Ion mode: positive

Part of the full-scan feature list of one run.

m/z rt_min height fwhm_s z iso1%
143.047 4.91 1.4e1 9 - -
301.060 4.92 4.3e1 3 - -
207.062 4.94 3.1e1 3 - -
577.110 4.95 4.1e1 6 - -
141.965 4.95 3.9e1 11 - -
112.023 4.97 1.4e1 4 - -
672.142 4.98 5.3e1 4 - -
355.102 5.00 2.3e1 2 - -
803.152 5.00 1.3e1 3 - -
158.001 5.01 3.4e1 3 - -
595.239 5.01 1.4e1 3 - -
100.511 5.01 9.1e0 5 - -
594.227 5.02 5.1e1 8 - -
638.140 5.02 1.8e1 3 - -
141.958 5.03 3.0e1 4 - -
209.151 5.03 2.1e1 5 - -
112.961 5.03 1.3e1 8 - -
189.095 5.03 1.3e1 2 - -
642.158 5.04 2.9e1 4 - -
624.231 5.04 2.6e1 3 - -
661.121 5.04 1.8e1 3 - -
141.963 5.06 4.4e1 3 - -
589.162 5.06 2.0e1 4 - -
117.941 5.07 9.3e0 3 - -
131.091 5.07 8.1e0 3 - -
114.972 5.07 1.2e1 14 - -
184.982 5.07 8.2e0 4 - -
110.024 5.08 1.6e1 13 - -
100.513 5.08 1.0e1 9 - -
130.011 5.09 1.9e1 14 - -
169.976 5.09 9.1e0 5 - -
509.095 5.10 5.6e1 4 - -
130.972 5.10 5.4e1 13 - -
128.956 5.11 4.6e1 25 - -
351.056 5.12 1.8e1 4 - -
102.017 5.12 2.1e1 6 - -
744.125 5.12 2.0e1 3 - -
186.960 5.13 3.4e1 8 - -
133.102 5.13 2.8e1 3 - -
595.140 5.14 3.9e1 5 - -
787.149 5.14 2.6e1 3 1 67
596.118 5.14 1.4e1 3 - -
595.128 5.15 3.5e1 6 - -
156.974 5.15 1.1e1 5 - -
655.150 5.17 1.8e1 6 - -
130.969 5.18 6.0e1 7 - -
588.290 5.18 2.6e1 3 - -
139.992 5.18 1.3e1 5 - -
145.936 5.18 1.3e1 7 - -
520.176 5.19 9.1e0 3 - -
503.159 5.20 2.2e1 3 - -
209.145 5.22 1.9e1 4 - -
105.037 5.23 2.1e1 4 - -
102.021 5.23 1.6e1 3 - -
191.142 5.23 1.5e1 3 - -
357.119 5.23 1.2e1 3 - -
112.022 5.23 1.8e1 4 - -
401.146 5.23 1.5e1 2 - -
355.079 5.23 1.4e1 4 - -
154.998 5.26 1.4e1 4 - -
171.993 5.27 1.5e1 3 - -
497.372 5.29 1.2e1 4 - -
522.215 5.29 3.9e1 5 - -
1531.180 5.29 3.6e1 3 - -
830.110 5.29 2.7e1 4 - -
829.119 5.30 6.5e1 5 - -
634.028 5.30 8.1e0 4 - -
526.102 5.31 1.0e1 4 - -
898.046 5.31 8.1e0 4 - -
470.025 5.31 8.1e0 2 - -
102.019 5.32 1.6e1 6 - -
469.010 5.32 1.5e1 5 - -
191.142 5.34 5.4e1 2 - -
416.246 5.34 4.9e1 3 - -
133.107 5.35 3.1e1 3 - -
112.021 5.37 2.1e1 5 - -
112.965 5.40 1.2e1 8 - -
520.210 5.42 3.7e1 4 - -
149.024 5.44 1.3e1 4 - -
139.992 5.45 1.0e1 6 - -
771.158 5.45 1.2e1 5 - -
719.171 5.46 5.4e1 3 - -
112.959 5.46 1.2e1 4 - -
110.021 5.47 2.1e1 3 - -
112.022 5.48 2.1e1 4 - -
130.013 5.48 2.1e1 16 - -
159.962 5.48 1.3e1 3 - -
641.154 5.48 8.1e0 3 - -
744.153 5.50 4.2e1 5 - -
331.070 5.51 4.2e1 5 - -
515.082 5.51 2.2e1 3 - -
141.963 5.52 3.6e1 14 - -
711.129 5.53 2.7e1 5 - -
100.516 5.53 1.1e1 5 - -
801.160 5.56 3.5e1 5 - -
236.938 5.56 9.1e0 7 - -
130.971 5.58 6.1e1 26 - -
145.933 5.59 1.2e1 2 - -
159.965 5.59 1.0e1 6 - -
111.524 5.59 8.1e0 7 - -
112.962 5.61 1.2e1 7 - -
128.954 5.62 4.4e1 5 - -
158.005 5.62 3.6e1 14 - -
112.022 5.63 1.8e1 5 - -
494.109 5.63 1.1e1 3 - -
182.980 5.63 1.1e1 5 - -
114.969 5.64 1.3e1 3 - -
113.969 5.65 5.8e1 17 - -
551.119 5.66 1.2e1 5 - -
115.970 5.67 1.3e1 6 - -
145.936 5.67 1.1e1 2 - -
154.991 5.67 1.7e1 6 - -
285.163 5.70 1.9e1 4 - -
143.968 5.70 1.7e1 4 - -
156.974 5.70 1.6e1 6 - -
493.110 5.71 2.2e1 9 - -
130.010 5.71 1.7e1 8 - -
114.977 5.71 1.2e1 8 - -
579.104 5.72 2.8e1 4 - -
186.957 5.72 3.9e1 25 - -
772.144 5.73 2.9e1 4 - -
143.046 5.73 1.7e1 4 - -
128.956 5.74 5.5e1 30 - -
771.150 5.74 5.4e1 5 - -
102.022 5.74 1.9e1 9 - -
130.015 5.75 2.0e1 6 - -
285.156 5.76 1.4e1 3 - -
1550.231 5.85 8.9e0 5 - -
102.021 5.86 2.0e1 6 - -
1555.980 5.87 1.4e1 5 - -
1546.425 5.87 8.1e0 4 - -
237.947 5.89 4.1e1 3 - -
121.032 5.89 1.7e1 5 - -
100.513 5.91 1.2e1 5 - -
358.130 5.92 2.7e1 2 - -
1470.542 5.93 1.6e1 4 - -
156.965 5.93 1.1e1 3 - -
159.959 5.93 1.1e1 4 - -
100.518 5.93 1.1e1 5 - -
102.017 5.94 1.6e1 3 - -
1467.212 5.94 1.6e1 3 - -
115.971 5.94 1.7e1 5 - -
689.157 5.94 1.3e1 5 - -
1705.169 5.95 3.2e1 5 - -
111.992 5.95 2.1e1 12 - -
139.984 5.95 1.3e1 5 - -
130.012 5.97 2.4e1 13 - -
745.147 5.97 2.3e1 3 - -
169.976 5.98 1.4e1 5 - -
145.935 5.99 1.1e1 7 - -
114.975 6.00 1.3e1 5 - -
186.956 6.00 3.8e1 12 - -
102.021 6.01 2.2e1 8 - -
112.962 6.02 1.4e1 2 - -
130.971 6.03 6.5e1 47 - -
169.979 6.04 1.3e1 4 - -
632.131 6.04 1.3e1 3 - -
776.154 6.05 1.3e1 4 - -
111.525 6.05 9.8e0 9 - -
699.152 6.05 4.3e1 5 - -
659.153 6.06 4.7e1 5 - -
154.986 6.07 1.4e1 5 - -
158.007 6.08 4.6e1 28 - -
331.073 6.08 1.7e1 6 - -
100.513 6.08 1.4e1 7 - -
156.969 6.11 8.1e0 4 - -
113.968 6.12 6.0e1 17 - -
689.154 6.12 5.8e1 6 - -
689.166 6.13 5.6e1 6 - -
186.958 6.15 4.2e1 9 - -
130.009 6.15 1.8e1 6 - -
130.968 6.16 5.5e1 5 - -
143.959 6.18 1.0e1 4 - -
111.990 6.19 1.8e1 4 - -
102.020 6.21 2.0e1 2 - -
145.934 6.22 1.9e1 5 - -
643.120 6.22 9.1e0 5 - -
112.020 6.23 2.8e1 9 - -
169.979 6.23 1.6e1 3 - -
182.972 6.26 1.5e1 4 - -
100.514 6.26 1.5e1 25 - -
111.985 6.27 2.1e1 8 - -
112.967 6.29 1.9e1 4 - -
169.975 6.29 1.6e1 8 - -
143.037 6.30 1.0e1 4 - -
401.158 6.31 1.4e1 4 - -
110.019 6.33 1.9e1 5 - -
156.972 6.33 1.2e1 5 - -
669.144 6.35 2.9e1 4 - -
158.008 6.36 4.1e1 7 - -
112.020 6.36 2.8e1 3 - -
114.974 6.36 1.0e1 8 - -
159.963 6.38 1.4e1 4 - -
493.106 6.38 8.1e0 5 - -
111.990 6.38 2.2e1 13 - -
116.978 6.39 9.1e0 5 - -
159.969 6.40 1.4e1 9 - -
169.979 6.40 1.3e1 7 - -
112.963 6.41 1.8e1 8 - -
128.955 6.44 5.5e1 34 - -
102.018 6.44 2.1e1 14 - -
110.024 6.44 2.0e1 27 - -
115.970 6.44 1.8e1 9 - -
186.960 6.45 4.6e1 18 - -
112.019 6.45 3.0e1 8 - -
195.138 6.45 1.7e1 3 - -
729.150 6.46 2.8e1 3 - -
241.875 6.46 1.0e1 4 - -
419.081 6.47 3.8e1 3 - -
154.992 6.49 1.7e1 3 - -
186.956 6.49 3.3e1 11 - -
113.969 6.51 6.4e1 52 - -
111.525 6.51 9.3e0 13 - -
159.963 6.60 1.2e1 3 - -
130.014 6.60 2.2e1 11 - -
171.994 6.60 1.3e1 3 - -
149.955 6.61 8.5e0 4 - -
186.956 6.62 4.8e1 6 - -
111.986 6.62 2.2e1 6 - -
158.004 6.63 3.5e1 9 - -
115.973 6.65 1.5e1 3 - -
159.972 6.66 1.5e1 4 - -
139.992 6.66 1.2e1 6 - -
128.954 6.67 5.5e1 17 - -
112.018 6.67 2.8e1 5 - -
154.993 6.69 2.0e1 6 - -
169.978 6.69 1.5e1 3 - -
128.957 6.72 4.9e1 4 - -
112.022 6.72 3.1e1 16 - -
169.983 6.72 1.5e1 3 - -
156.968 6.72 1.4e1 4 - -
100.517 6.72 1.2e1 7 - -
143.045 6.73 1.4e1 17 - -
111.990 6.74 2.0e1 7 - -
115.974 6.74 2.0e1 3 - -
139.994 6.74 1.1e1 5 - -
158.008 6.75 3.6e1 4 - -
171.992 6.77 1.3e1 7 - -
115.969 6.80 1.4e1 3 - -
117.937 6.83 1.0e1 6 - -
114.975 6.85 1.3e1 8 - -
112.021 6.87 3.4e1 17 - -
186.957 6.89 4.6e1 24 - -
141.964 6.89 4.4e1 33 - -
158.004 6.89 4.4e1 24 - -
112.964 6.89 1.5e1 7 - -
102.021 6.90 2.0e1 14 - -
130.012 6.91 2.2e1 4 - -
111.524 6.91 1.0e1 11 - -
149.959 6.91 9.4e0 4 - -
139.997 6.92 1.0e1 7 - -
159.960 6.93 9.1e0 6 - -
112.023 6.93 2.9e1 4 - -
156.964 6.93 9.7e0 5 - -
159.971 6.94 1.9e1 7 - -
115.973 6.95 1.8e1 3 - -
128.956 6.97 5.1e1 16 - -
110.023 6.98 2.2e1 11 - -
273.174 6.98 1.0e1 4 - -
112.523 6.98 9.1e0 9 - -
362.112 6.98 1.1e1 4 - -
557.132 7.00 2.1e1 3 - -
291.179 7.00 1.1e1 4 - -
557.122 7.01 2.1e1 4 - -
111.991 7.01 2.0e1 4 - -
100.515 7.02 1.3e1 11 - -
169.977 7.04 1.2e1 5 - -
112.960 7.04 1.6e1 15 - -
241.882 7.04 1.5e1 8 - -
171.997 7.05 1.2e1 3 - -
714.014 7.06 3.7e1 4 1 46
186.954 7.07 3.6e1 7 - -
110.025 7.07 1.9e1 4 - -
149.953 7.07 9.5e0 3 - -
184.993 7.07 8.4e0 3 - -
158.008 7.08 3.1e1 4 - -
330.063 7.08 3.0e1 4 - -
139.992 7.10 1.4e1 10 - -
130.007 7.12 1.8e1 2 - -
102.016 7.14 1.3e1 6 - -
159.120 7.15 4.4e1 4 - -
360.259 7.15 4.3e1 6 - -
1092.414 7.15 1.8e1 4 - -
506.319 7.15 1.4e1 5 - -
107.089 7.15 1.4e1 4 - -
695.349 7.15 1.2e1 4 - -
595.239 7.15 1.0e1 5 - -
385.138 7.15 6.4e1 5 - -
257.187 7.15 3.6e1 6 - -
367.175 7.15 3.4e1 5 - -
133.106 7.15 2.7e1 3 - -
167.143 7.15 1.8e1 5 - -
257.182 7.16 4.0e1 6 - -
682.371 7.16 3.3e1 4 - -
135.124 7.16 1.9e1 5 - -
363.158 7.16 1.3e1 5 - -
145.935 7.16 1.1e1 5 - -
267.063 7.17 4.1e1 4 - -
387.134 7.17 3.0e1 3 - -
265.208 7.17 1.7e1 5 - -
267.059 7.18 3.2e1 6 - -
125.101 7.18 9.6e0 6 - -
130.010 7.19 1.3e1 4 - -
100.513 7.19 1.1e1 7 - -
110.024 7.20 2.6e1 15 - -
111.988 7.20 2.0e1 5 - -
112.022 7.22 3.0e1 6 - -
115.967 7.23 1.5e1 5 - -
145.931 7.24 1.1e1 4 - -
156.963 7.24 9.1e0 7 - -
112.020 7.26 3.4e1 14 - -
128.960 7.27 6.3e1 6 - -
102.021 7.27 1.8e1 19 - -
130.014 7.28 2.4e1 9 - -
111.990 7.29 2.0e1 9 - -
100.515 7.30 1.5e1 6 - -
112.965 7.31 1.2e1 3 - -
186.959 7.31 4.7e1 12 - -
169.979 7.32 1.9e1 7 - -
172.001 7.32 1.4e1 5 - -
100.511 7.33 1.3e1 3 - -
117.959 7.36 9.2e0 5 - -
115.969 7.37 1.7e1 6 - -
171.994 7.37 1.3e1 8 - -
128.955 7.39 6.1e1 23 - -
432.092 7.39 1.4e1 3 - -
401.148 7.42 2.0e1 3 - -
112.958 7.44 8.1e0 4 - -
110.022 7.45 2.5e1 6 - -
241.884 7.46 1.3e1 5 - -
186.960 7.47 4.8e1 5 - -
112.017 7.49 2.6e1 4 - -
130.013 7.49 2.1e1 3 - -
147.119 7.50 3.6e1 6 - -
251.129 7.50 1.4e1 3 - -
283.055 7.51 2.3e1 5 - -
123.123 7.51 1.0e1 4 - -
165.130 7.52 4.5e1 6 - -
323.070 7.52 3.1e1 5 - -
186.957 7.53 4.9e1 2 - -
112.022 7.54 2.2e1 4 - -
111.988 7.54 2.1e1 3 - -
102.019 7.56 1.5e1 10 - -
525.114 7.56 1.1e1 6 - -
1100.478 7.57 1.5e1 5 - -
684.428 7.57 1.5e1 4 - -
508.324 7.57 8.1e0 4 - -
376.289 7.58 6.2e1 6 - -
159.120 7.58 4.6e1 5 - -
721.354 7.58 9.7e0 4 - -
278.215 7.59 4.6e1 4 - -
685.394 7.59 4.4e1 3 - -
177.128 7.59 3.6e1 5 - -
507.341 7.59 2.7e1 5 - -
111.990 7.59 1.5e1 2 - -
117.965 7.59 8.1e0 3 - -
387.149 7.60 6.5e1 4 - -
386.154 7.60 1.9e1 5 - -
613.264 7.60 1.8e1 3 - -
169.976 7.60 1.3e1 4 - -
111.524 7.60 1.1e1 10 - -
161.137 7.60 1.1e1 3 - -
426.166 7.61 1.4e1 3 - -
154.991 7.62 1.7e1 9 - -
323.064 7.62 1.3e1 5 - -
158.002 7.63 3.3e1 7 - -
112.020 7.63 2.8e1 6 - -
186.954 7.64 3.5e1 8 - -
130.012 7.65 1.8e1 8 - -
237.138 7.67 4.2e1 3 - -
133.104 7.67 1.9e1 5 - -
100.512 7.67 1.3e1 9 - -
137.137 7.68 3.2e1 3 - -
273.078 7.68 2.9e1 3 - -
121.108 7.68 1.6e1 5 - -
538.120 7.68 1.0e1 5 - -
114.979 7.68 9.1e0 4 - -
453.257 7.69 6.4e1 4 1 25
485.211 7.69 4.7e1 4 - -
119.091 7.69 3.3e1 6 - -
133.107 7.69 2.6e1 3 - -
112.964 7.69 1.3e1 5 - -
237.143 7.69 3.8e1 5 - -
280.094 7.69 2.1e1 4 - -
309.090 7.69 2.0e1 6 - -
285.124 7.69 1.3e1 5 - -
120.094 7.69 9.2e0 2 - -
143.043 7.70 9.1e0 6 - -
135.120 7.71 2.6e1 11 - -
537.126 7.71 8.1e0 3 - -
566.278 7.73 1.4e1 4 1 36
143.968 7.73 1.1e1 3 - -
171.992 7.75 1.3e1 9 - -
111.990 7.76 1.8e1 8 - -
128.957 7.77 5.6e1 8 - -
111.525 7.78 1.3e1 6 - -
158.008 7.79 2.9e1 7 - -
100.515 7.79 1.8e1 12 - -
159.968 7.79 1.0e1 3 - -
158.004 7.80 4.3e1 20 - -
